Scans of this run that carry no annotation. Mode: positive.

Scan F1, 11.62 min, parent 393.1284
149.0242:39 158.9624:52 172.1095:47 189.1312:38 226.9504:87 257.0919:60 269.0744:37 281.2665:45 323.1192:61 349.2695:37 377.3759:40 390.2606:100 390.6956:52 391.2085:65 391.2640:67 391.3193:26

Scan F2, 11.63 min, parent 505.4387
165.0134:42 184.8825:40 223.1234:38 243.1556:44 254.3046:39 256.2632:100 284.2960:77 320.8591:48 354.2291:38 367.1870:39 368.9659:41 388.8414:37 399.2291:62 423.3390:45 427.2810:58 437.2320:80 439.2480:37 440.2392:47 445.2970:37 445.4188:37 460.2346:38 503.2841:67

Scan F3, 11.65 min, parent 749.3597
495.2871:8 693.3439:8 694.3457:7 695.3411:5 709.3770:100 710.3802:65 711.3783:41 712.3813:18

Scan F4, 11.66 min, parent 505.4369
88.0748:20 93.0603:20 171.0723:15 184.8895:18 186.1904:17 188.1040:16 207.0015:15 242.2910:15 256.2645:100 257.2619:37 270.9745:17 284.2932:21 312.3307:18 371.1598:29 372.1724:19 435.3271:16 437.2389:38 438.2339:16 441.2905:43 499.3566:15 503.3446:39 503.4222:18

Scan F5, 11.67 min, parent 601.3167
94.0865:20 158.9627:45 201.1243:20 226.9525:100 291.2007:30 312.3178:21 362.9268:48 381.0007:22 415.2475:22 430.9130:29 464.8938:31 466.9667:20 553.4107:21 598.4041:27 598.4382:56 598.4780:41 598.5176:25 599.3322:38 599.4055:20 599.4687:40 599.5440:33 599.8151:22

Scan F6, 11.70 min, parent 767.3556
158.9635:44 226.9519:95 288.1793:23 294.9438:40 319.2252:33 362.9230:39 401.2610:39 407.8675:22 411.8717:27 430.9129:42 463.3001:62 498.9045:47 543.2696:100 544.2725:22 545.2838:28 655.3991:73 656.3934:60 657.3998:30 702.8705:33 764.5283:34 765.5143:31 765.5475:28

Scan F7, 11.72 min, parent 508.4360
130.1631:17 226.9485:21 256.2649:50 257.2688:19 265.9632:26 284.2945:69 285.2976:38 297.1528:17 318.0042:17 421.0986:17 434.3574:18 439.1520:23 439.2563:19 441.3002:68 443.4197:18 450.2166:18 451.1755:21 469.3362:30 470.3607:18 471.1032:27 505.5490:100 506.5462:60

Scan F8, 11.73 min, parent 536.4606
132.9956:37 137.1302:33 229.0172:39 254.2876:39 261.1472:39 265.9659:100 284.0838:35 284.2979:44 285.2986:80 324.2978:39 343.1506:35 390.2527:34 421.1557:38 451.1525:33 472.3652:33 473.2349:36 508.5520:42 533.3703:54 533.4950:45 533.7829:39 534.2657:35 534.3671:56

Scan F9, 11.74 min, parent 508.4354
102.0926:19 174.0883:18 226.9493:38 233.0000:26 243.1308:21 254.2887:22 256.2619:100 257.2642:34 284.2941:66 284.3553:19 390.2014:19 437.2325:26 441.2959:63 443.3033:19 447.1228:20 471.1075:20 471.7899:33 505.3535:33 505.4279:19 505.5420:97 506.3164:22 506.5500:53

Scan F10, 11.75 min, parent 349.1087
129.9815:58 153.0533:49 168.1745:53 173.0999:47 282.0515:74 311.1259:45 347.1402:100 347.1827:46 347.2466:63

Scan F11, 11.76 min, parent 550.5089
136.1115:16 201.0695:18 209.1221:17 209.1509:14 226.9540:26 227.2019:14 256.2632:17 281.9413:16 282.3170:16 283.3228:34 287.1495:14 305.2539:20 324.3478:18 325.3591:14 334.9799:16 361.2752:14 430.9302:15 482.2838:19 503.2349:14 508.5443:100 509.5490:56 548.5186:18

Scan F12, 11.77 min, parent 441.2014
115.0535:25 122.0561:16 179.9167:17 236.9578:20 247.0092:18 272.9769:19 285.0578:16 285.1015:18 315.0828:16 319.7367:17 371.0460:17 373.0511:20 399.1154:23 406.3427:18 424.7005:21 438.1004:43 438.3690:100 439.0118:27 439.0869:18 439.1130:36 439.1456:20 439.3712:32

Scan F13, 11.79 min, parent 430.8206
109.1424:5 129.9042:10 150.0297:5 158.8650:18 164.8222:4 226.8091:100 265.8153:4 294.7506:7 311.1011:5 427.9799:7 428.4670:4 429.0045:5 429.0471:18

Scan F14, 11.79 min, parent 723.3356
175.9256:13 226.8115:23 243.0273:14 243.7904:15 339.0078:14 362.6982:26 419.0150:50 420.0068:19 437.9423:15 498.9292:100 499.9333:20 500.9308:36 583.5079:21 610.9875:36 653.0190:18 659.0234:19 685.0029:31 686.0021:17 719.3720:14 720.2725:18 720.9529:17 721.0461:25

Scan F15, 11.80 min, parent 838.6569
67.9734:8 158.8649:13 216.9703:9 226.8086:100 227.8141:9 272.9816:10 304.9714:10 336.9343:9 362.7031:13 374.3939:10 401.6973:9 441.0114:8 453.2384:10 498.5931:12 566.5371:24 631.8113:8 634.4770:20 702.4229:27 755.8719:9 770.3604:9 836.0311:15 837.0737:10

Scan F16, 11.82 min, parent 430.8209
144.0136:8 158.8640:24 226.8087:100 227.8086:13 260.9759:7 264.9078:7 294.7539:13 309.0910:7 311.1003:17 361.8492:7 362.7067:13 368.0002:12 374.0301:8 375.0290:8 385.1036:7 387.1283:9 428.0100:9 428.1194:7 428.9029:13 429.0036:10 429.0461:20 429.1284:7

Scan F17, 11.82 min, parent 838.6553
107.8969:8 158.8649:17 226.8096:100 291.0137:12 294.7534:20 329.0313:9 363.7020:9 397.1292:8 408.9213:9 416.9611:8 455.0227:9 535.1327:8 566.5300:14 634.4774:15 653.0054:8 702.4203:22 741.5567:8 770.3553:9 770.9524:9 771.0032:8 836.1708:12 837.0620:13

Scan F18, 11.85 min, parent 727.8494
142.8485:36 151.0364:40 216.7871:36 232.9318:39 294.9665:38 362.6926:66 467.0796:41 474.9929:36 611.9966:57 653.7879:36 661.0258:100 662.0152:51 662.0525:39 678.9528:37 684.9977:63 686.0042:36 698.5707:38 712.9336:36 724.0341:79 724.9082:43 725.6090:43 726.1743:36

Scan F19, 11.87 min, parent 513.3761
97.0385:16 109.0300:17 121.0258:24 135.0307:20 191.0625:18 191.0931:14 205.0635:15 226.8077:21 261.0940:21 427.1604:69 428.1627:34 433.1612:17 452.1666:23 453.1477:23 459.1638:31 460.1753:18 472.8178:18 477.1656:100 478.1672:22 479.1761:16 495.1635:20 510.2372:20

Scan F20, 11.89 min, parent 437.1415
148.9294:28 162.1693:27 214.9328:31 230.9478:25 232.8380:25 236.9689:35 272.9387:24 300.7796:18 303.9681:29 308.0253:23 353.9318:27 356.9244:31 368.8947:27 369.9308:24 370.9257:67 374.0235:45 375.0291:37 434.0141:100 434.0867:38 434.9791:44 435.0181:88

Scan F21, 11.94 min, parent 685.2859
122.9488:8 150.0362:10 151.0438:6 164.8245:6 214.1139:7 217.9938:8 219.9896:7 226.8058:9 228.8694:9 288.7208:7 298.0870:6 438.8745:6 439.1038:7 520.2540:13 651.0139:6 665.9234:6 666.9864:8 680.9581:7 681.0159:7 681.9643:6 683.0007:100 683.4987:6

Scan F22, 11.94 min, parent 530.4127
122.0206:17 129.9085:14 140.0593:14 158.8651:28 226.8071:100 229.7882:13 231.9401:12 303.0980:16 328.0043:13 342.0483:14 362.7084:13 365.9128:18 390.8433:14 395.8258:14 455.0224:13 490.0100:13 492.0729:13 501.6947:15 526.9600:19 527.0102:15 527.0604:14 528.2270:15

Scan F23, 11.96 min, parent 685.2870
150.0806:23 151.0840:9 175.9042:9 226.8799:20 287.0056:9 313.1819:9 406.8116:9 413.0793:9 433.1548:9 481.0998:8 496.1155:12 514.0981:8 542.3904:10 548.8173:9 615.1481:10 643.2321:15 682.1631:13 682.2218:11 682.4199:18 683.1440:13 683.2238:100 683.4056:13

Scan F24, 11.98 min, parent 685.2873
150.1279:21 158.9625:18 182.1227:14 214.1610:12 226.9486:26 265.9597:14 269.3055:12 310.3193:12 311.9280:16 328.2284:12 342.0589:13 362.9207:15 440.1932:14 463.2567:12 496.2644:20 507.2932:14 527.7753:13 643.4454:16 682.3923:17 683.4343:100 683.6290:15 683.6896:14

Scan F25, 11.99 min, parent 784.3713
89.9773:9 107.0762:11 122.0957:100 123.0957:10 174.9445:10 197.9715:10 226.9505:19 243.9413:14 311.9268:10 313.2623:9 325.0565:9 430.9149:17 450.8736:9 452.3028:9 496.3105:9 501.4659:9 515.8900:17 634.8943:12 665.4657:10 741.3311:12 769.6794:10 782.3506:10

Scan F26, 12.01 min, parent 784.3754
72.0209:8 84.0616:8 107.0387:8 122.0583:100 123.0622:14 142.8957:8 183.0115:8 194.1073:7 209.0527:6 216.8534:7 226.8811:27 270.8816:7 304.0353:6 395.2099:9 583.6901:7 601.0865:8 637.3411:6 642.0811:6 664.2643:9 781.2722:9 781.4101:8 782.2899:8

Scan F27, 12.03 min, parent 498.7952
107.9032:5 158.8640:11 159.8699:4 226.8099:100 227.8136:6 228.8250:5 244.7887:4 265.7942:4 294.7499:9 362.7023:33 363.7084:7 438.8960:4 440.9988:4 455.0337:6 462.9911:5 476.6771:7 494.2582:7 495.0167:6 495.3841:4 496.2336:6 496.9541:4 497.2362:5

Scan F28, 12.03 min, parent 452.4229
137.0112:67 188.8724:87 216.7946:76 245.7825:67 250.9739:85 294.9772:76 321.0459:100 328.8772:74 337.9355:69 350.9259:67 369.8506:67 381.0500:67 382.0573:76 384.1403:91 385.9475:67 394.9088:65 408.9377:69 413.0087:63 431.1584:82 437.9214:87 448.9222:76 449.0851:65

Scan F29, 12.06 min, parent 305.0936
219.9247:67 280.9059:75 295.8384:96 299.2043:88 302.9142:72 302.9594:100

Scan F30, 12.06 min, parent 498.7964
134.0101:7 151.9546:6 158.8667:39 193.0669:6 226.8120:100 294.7566:7 295.7939:6 362.6985:19 366.8304:6 410.9106:6 441.0453:7 454.8570:8 455.0301:7 456.8463:7 458.7300:6 462.9842:7 481.0730:7 496.0130:7 496.5242:8 496.9303:12 496.9948:8 497.0718:7

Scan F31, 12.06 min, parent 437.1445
148.9268:20 164.9088:34 184.7776:38 212.8439:24 216.7943:25 218.7905:24 233.8344:21 252.7256:34 263.1332:21 266.9935:28 301.0272:20 304.9918:22 370.9325:27 374.0432:21 374.9710:31 375.0403:21 380.9651:29 434.0185:100 434.0850:22 434.9164:22 434.9428:21 435.0187:92

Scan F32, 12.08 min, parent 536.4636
122.0248:36 254.1279:76 255.1309:43 265.7978:100 285.1253:67 314.9650:36 340.1539:43 365.9121:37 466.9110:49 468.9910:62 492.1867:39 492.2384:40 494.2023:52 532.5215:40 533.0044:41 533.0452:67 533.1653:74 533.2511:72 534.1607:65 534.2452:98 534.9333:38 534.9557:52

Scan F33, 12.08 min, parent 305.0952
91.0010:100 129.9015:84 302.9203:94 302.9573:82

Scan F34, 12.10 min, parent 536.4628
134.9631:25 148.9828:30 198.0571:33 221.0625:27 226.8820:92 245.0388:30 256.1893:60 261.0632:26 265.8788:72 268.2178:52 282.2276:26 284.2087:100 285.2056:44 340.2474:40 366.0036:28 405.1744:26 469.6533:26 492.4009:27 533.1653:40 533.3239:55 533.4175:51 534.3900:43

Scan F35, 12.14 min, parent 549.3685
130.1596:72 151.1353:34 167.0265:37 185.0549:27 226.9514:48 255.2202:34 265.9673:35 298.3492:30 299.3421:31 301.2040:28 425.2211:28 481.2612:100 482.2570:32 483.2643:30 486.0284:29 499.2642:35 508.5458:45 512.3895:30 518.3522:33 520.5822:28 547.4525:34 547.5810:33

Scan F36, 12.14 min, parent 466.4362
112.0501:28 158.9617:24 172.1153:57 176.9653:29 189.1373:36 215.0867:39 226.9549:39 227.9531:27 265.9538:26 293.1688:33 297.3315:25 331.0985:22 385.1866:26 410.1983:23 424.2073:33 436.2253:30 463.1255:26 463.2910:54 463.7819:100 463.8194:25 464.3001:25 464.5213:47

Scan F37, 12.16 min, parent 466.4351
111.0411:34 128.1561:28 129.9839:32 149.0240:35 194.0005:29 197.9699:46 216.9316:43 226.9512:32 271.1579:31 280.0934:29 305.2434:27 318.1671:28 329.1240:28 357.1378:33 365.2531:33 392.3064:37 428.2198:36 463.2829:100 463.3411:32 463.7810:62 464.2986:48 464.4058:33

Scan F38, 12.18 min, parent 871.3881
226.8809:7 362.8068:5 430.7820:8 452.3781:4 455.1281:8 455.1701:7 498.7445:8 533.0888:20 534.0925:18 592.0822:40 593.0875:100 593.6245:5 594.0929:25 595.0968:5 596.1015:8 702.6349:4 868.3846:4 868.5034:4 869.2816:4 869.4716:5 869.5543:4 871.3988:6

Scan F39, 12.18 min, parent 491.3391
148.9805:20 190.8115:20 191.0479:19 232.9042:18 238.0544:21 267.0994:23 291.0634:23 307.1021:19 330.9958:23 350.0402:17 352.7813:19 352.9495:17 420.0946:17 455.1599:18 466.0390:17 474.8070:22 488.1816:30 488.3628:24 488.6926:26 489.0093:18 489.1872:100 489.2676:30

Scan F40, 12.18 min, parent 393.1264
135.0372:30 136.0702:31 158.9155:38 226.8797:100 308.9807:37 324.9573:35 327.0707:28 327.1306:31 347.0613:39 348.2521:31 350.1742:33 368.0736:46 390.1058:71 390.1390:84 391.0769:69 391.1224:48 391.1413:78

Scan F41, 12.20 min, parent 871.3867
215.0738:4 226.8796:25 362.8161:6 430.7798:10 442.1628:4 452.3808:4 455.1787:5 459.0727:6 533.0894:29 534.0864:11 566.7191:9 573.7012:4 592.0830:55 593.0895:100 594.0936:47 595.0941:16 702.6544:5 803.4017:5 846.3555:4 867.4254:8 868.3580:5 869.4736:4

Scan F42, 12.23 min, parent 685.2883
136.1082:7 142.9427:8 150.1291:15 151.1372:11 199.1653:9 208.1119:10 226.9509:16 283.2688:8 301.1013:9 319.2165:10 537.4630:11 600.5811:8 615.8145:8 618.5887:10 645.4492:11 646.4543:10 652.9196:8 681.4240:10 681.8666:9 682.4294:8 683.4319:100 683.6042:12

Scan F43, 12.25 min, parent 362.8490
90.9490:6 158.9152:76 193.1055:5 213.1287:5 226.8814:100 228.8844:6 244.9932:5 268.2233:5 273.0310:5 283.2031:5 292.0729:5 360.0614:6 360.1065:7 361.0345:10 361.0768:8 361.1263:11

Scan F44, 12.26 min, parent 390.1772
158.9128:49 184.8343:35 222.0466:47 261.0580:47 290.6912:41 323.9658:42 324.0123:46 324.8759:65 343.0823:58 343.1155:61 349.1598:44 355.6657:59 362.1030:47 372.2048:45 387.1235:76 387.9903:48 388.1307:100

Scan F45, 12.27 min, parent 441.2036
143.9754:46 156.9976:54 162.0759:44 170.0331:50 170.9501:43 226.8724:43 284.2085:44 316.9854:69 329.9917:61 371.0470:100 371.1234:54 382.1429:43 395.1357:46 396.3160:50 401.0983:44 424.1388:54 438.0382:95 438.0999:69 438.3601:81 439.0464:50 439.1091:73 439.3733:54

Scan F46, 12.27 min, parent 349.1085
141.0069:63 144.0589:90 152.9508:79 208.0448:63 226.8903:60 233.0387:60 287.1070:70 293.0876:57 346.1072:63 347.0666:98 347.1597:100

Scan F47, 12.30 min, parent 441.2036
130.1194:43 134.9542:44 137.0889:40 158.9025:46 174.9159:44 226.8855:52 266.0605:55 305.0735:42 315.0573:62 315.0891:47 329.0340:48 341.0801:40 353.1147:39 371.1102:40 373.0378:40 402.7603:48 421.2461:43 438.0969:65 438.3641:67 439.1060:46 439.3454:53 439.3755:100

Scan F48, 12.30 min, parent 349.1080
142.0740:51 185.0709:47 218.1075:65 284.1375:51 289.3152:48 301.1180:51 346.0509:63 347.0782:52 347.1436:100 347.1955:60

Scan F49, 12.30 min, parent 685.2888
150.0812:35 213.0499:10 226.8886:20 227.8858:10 243.8712:11 265.8803:10 333.0773:9 353.2492:11 374.7726:11 409.0773:9 530.0388:13 615.1492:15 621.2761:9 645.2410:10 646.2532:13 647.2496:11 650.2181:10 655.2552:12 681.3606:11 681.9008:10 682.1633:16 683.2205:100

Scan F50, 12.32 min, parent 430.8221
158.8637:14 226.8089:100 227.8114:8 228.8177:7 294.7511:7 374.0321:4 428.0186:4 428.9135:5 429.0056:5 429.0509:19

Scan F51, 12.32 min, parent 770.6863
87.9419:11 124.9775:12 148.0180:9 158.8615:21 224.8310:10 226.8102:100 227.8206:10 356.9431:10 362.7021:22 362.9397:10 378.9529:10 426.9349:10 498.5884:54 502.1273:10 515.9786:11 549.9550:10 566.5268:10 567.5214:16 606.0589:11 634.4786:16 637.0101:11 727.9368:10

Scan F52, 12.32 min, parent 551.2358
95.0259:32 107.9011:34 208.9184:32 226.1094:43 226.8124:32 254.1266:95 270.9050:32 270.9934:41 276.8600:39 282.1393:100 284.1626:32 284.9276:44 297.9979:33 298.0862:32 393.1317:34 424.9438:36 480.9615:76 548.1237:56 548.9910:60 549.1278:54 549.4512:33 551.2406:70

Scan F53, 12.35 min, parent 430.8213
129.9017:7 157.9914:7 158.8617:23 226.8094:100 227.8159:7 228.8152:11 231.0805:6 234.9793:6 238.9385:7 251.9892:6 281.0057:8 293.0189:8 294.7463:6 311.1049:10 344.9219:7 361.8828:6 362.6914:10 370.9563:6 374.0353:14 416.0228:6 429.0071:9 429.0449:15

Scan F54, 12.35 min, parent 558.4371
136.0371:67 137.0226:63 218.7792:63 222.9467:56 226.8158:61 270.8064:70 286.9657:64 289.9827:64 337.9495:64 352.6729:100 392.9656:64 413.8793:69 425.9814:74 513.0615:74 515.1678:57 516.1968:80 543.2667:84 555.0066:59 555.1257:97 556.1525:57 556.1854:63 556.4857:90

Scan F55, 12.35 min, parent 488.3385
129.9086:43 158.8702:53 220.9139:51 228.8122:55 265.8007:45 284.7192:38 318.6725:41 332.9800:45 348.9753:38 360.9072:48 363.0151:51 377.0188:39 412.0320:46 413.0138:47 445.9661:42 484.9852:100 485.0774:40 485.4882:83 485.9784:90 486.0768:47 486.1937:43 486.4826:46

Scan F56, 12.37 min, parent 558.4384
138.9875:41 150.0361:32 210.8456:38 271.8216:37 288.6828:32 303.0487:38 308.0905:31 326.0862:39 352.6825:36 419.6774:32 422.8333:30 472.1390:43 482.1718:32 489.1417:45 490.1409:45 516.1864:100 517.8159:41 519.0977:31 522.5614:43 524.0220:31 541.0980:35 556.2238:36

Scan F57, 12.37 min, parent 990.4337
172.9352:7 226.8075:19 360.1008:16 530.9041:18 531.9067:10 532.9252:7 558.8823:19 590.8884:100 591.8903:29 592.8926:17 658.8925:7 710.8884:7 869.0112:55 870.0079:39 871.0116:13 871.9957:8 967.9727:9 969.9691:8 970.9783:10 985.9719:9 986.9583:10 988.9296:8

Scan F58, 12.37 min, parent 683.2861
142.8472:71 150.0344:100 155.9624:37 158.8628:48 166.9017:41 226.8104:86 294.7535:41 311.0865:55 311.7289:37 330.1433:44 330.9626:38 339.9886:38 352.6743:43 362.6999:50 367.0657:48 384.9579:43 615.1058:43 617.5601:41 645.0389:78 680.9615:58 681.0099:55 681.4628:75

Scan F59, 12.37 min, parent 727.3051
107.8994:30 108.0185:32 125.8571:24 136.0229:23 142.8520:38 268.8747:24 352.0880:22 377.0412:27 470.0149:23 544.9221:27 593.9490:25 637.3708:30 663.0388:28 685.0059:100 686.0054:33 687.0021:40 717.4162:25 723.5671:24 724.9553:40 724.9990:24 725.2194:30 725.4493:26

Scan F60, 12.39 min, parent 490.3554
134.9186:40 148.8683:51 163.0440:44 174.9923:60 216.7939:57 226.8109:66 254.0835:54 289.0042:45 294.7440:45 318.0084:41 339.7726:51 357.0249:41 380.9255:39 421.9424:46 424.9766:46 448.9910:43 471.5172:48 487.0105:40 487.3488:40 488.0164:100 488.1486:75 488.5227:44

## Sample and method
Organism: Cyanobacteria
Instrument: maXis
Preparation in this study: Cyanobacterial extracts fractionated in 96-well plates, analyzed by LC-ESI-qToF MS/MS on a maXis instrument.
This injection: method: LC-ESI-qToF MS/MS, maXis
Study: Cyanobacteria
